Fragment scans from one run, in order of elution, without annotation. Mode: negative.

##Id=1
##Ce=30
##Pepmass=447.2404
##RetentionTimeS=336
mz	rel_int [%]
161.024	100.0
447.239	20.7
//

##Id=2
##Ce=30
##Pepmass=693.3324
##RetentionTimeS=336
mz	rel_int [%]
249.187	63.7
339.053	73.7
397.138	100.0
415.141	39.6
//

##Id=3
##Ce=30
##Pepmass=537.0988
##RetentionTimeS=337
mz	rel_int [%]
359.365	20.1
375.070	100.0
//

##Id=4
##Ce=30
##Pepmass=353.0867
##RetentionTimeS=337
mz	rel_int [%]
183.013	67.9
191.055	100.0
//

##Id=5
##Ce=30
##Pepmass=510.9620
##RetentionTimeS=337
mz	rel_int [%]
313.034	8.2
415.985	11.6
431.004	100.0
//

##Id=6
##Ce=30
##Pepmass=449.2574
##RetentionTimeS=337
mz	rel_int [%]
135.044	14.4
161.025	100.0
287.222	29.2
//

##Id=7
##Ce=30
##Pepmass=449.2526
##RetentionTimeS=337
mz	rel_int [%]
161.023	100.0
430.766	6.7
//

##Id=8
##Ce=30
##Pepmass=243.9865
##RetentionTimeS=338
mz	rel_int [%]
186.031	100.0
//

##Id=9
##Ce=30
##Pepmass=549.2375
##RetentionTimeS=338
mz	rel_int [%]
549.238	100.0
//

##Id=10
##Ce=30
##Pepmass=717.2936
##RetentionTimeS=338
mz	rel_int [%]
555.264	100.0
//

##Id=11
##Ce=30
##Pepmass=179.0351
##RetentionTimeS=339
mz	rel_int [%]
134.035	100.0
//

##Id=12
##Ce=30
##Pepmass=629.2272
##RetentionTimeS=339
mz	rel_int [%]
313.121	33.6
468.181	100.0
629.226	81.8
//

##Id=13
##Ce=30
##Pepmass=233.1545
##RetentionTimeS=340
mz	rel_int [%]
101.348	10.1
233.154	100.0
//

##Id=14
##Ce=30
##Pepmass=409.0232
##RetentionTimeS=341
mz	rel_int [%]
314.043	100.0
//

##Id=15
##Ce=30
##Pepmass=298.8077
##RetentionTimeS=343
mz	rel_int [%]
126.904	100.0
//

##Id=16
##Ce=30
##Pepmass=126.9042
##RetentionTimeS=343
mz	rel_int [%]
126.905	100.0
//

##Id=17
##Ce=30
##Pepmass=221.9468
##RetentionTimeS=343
mz	rel_int [%]
101.941	100.0
//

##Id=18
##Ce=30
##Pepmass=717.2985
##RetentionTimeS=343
mz	rel_int [%]
381.207	100.0
555.265	64.6
//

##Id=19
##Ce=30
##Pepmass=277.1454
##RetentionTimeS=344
mz	rel_int [%]
205.160	100.0
//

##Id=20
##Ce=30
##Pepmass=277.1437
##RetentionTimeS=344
mz	rel_int [%]
205.161	100.0
267.545	62.7
//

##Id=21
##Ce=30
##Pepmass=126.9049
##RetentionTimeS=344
mz	rel_int [%]
126.905	100.0
//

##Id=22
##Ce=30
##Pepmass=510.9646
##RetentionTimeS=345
mz	rel_int [%]
431.006	100.0
//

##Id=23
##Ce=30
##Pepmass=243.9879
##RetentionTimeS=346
mz	rel_int [%]
242.021	100.0
//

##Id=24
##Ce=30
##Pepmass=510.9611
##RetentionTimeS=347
mz	rel_int [%]
313.034	28.8
383.940	20.4
431.005	100.0
//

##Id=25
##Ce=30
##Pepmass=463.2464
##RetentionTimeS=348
mz	rel_int [%]
145.031	63.9
277.220	23.9
295.229	100.0
//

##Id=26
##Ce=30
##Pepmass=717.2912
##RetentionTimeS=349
mz	rel_int [%]
173.047	58.2
351.070	100.0
381.216	46.4
555.255	79.5
//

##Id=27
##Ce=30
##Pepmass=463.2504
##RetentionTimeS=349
mz	rel_int [%]
295.228	100.0
//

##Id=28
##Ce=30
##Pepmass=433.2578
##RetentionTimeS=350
mz	rel_int [%]
145.029	100.0
163.041	40.8
//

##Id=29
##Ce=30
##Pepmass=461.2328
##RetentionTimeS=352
mz	rel_int [%]
293.210	100.0
//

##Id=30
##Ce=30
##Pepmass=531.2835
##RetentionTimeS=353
mz	rel_int [%]
249.187	100.0
//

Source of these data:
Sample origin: Ipomoea batatas
Acquired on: Shimadzu LCMS-9030
Study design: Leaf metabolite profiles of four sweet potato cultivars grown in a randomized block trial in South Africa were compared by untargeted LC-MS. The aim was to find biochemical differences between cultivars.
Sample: method: reversed-phase C18, negative mode, Shimadzu LCMS-9030 qTOF; strain: Atacama; material: leaves; extract: 80% methanol; number: 2
Data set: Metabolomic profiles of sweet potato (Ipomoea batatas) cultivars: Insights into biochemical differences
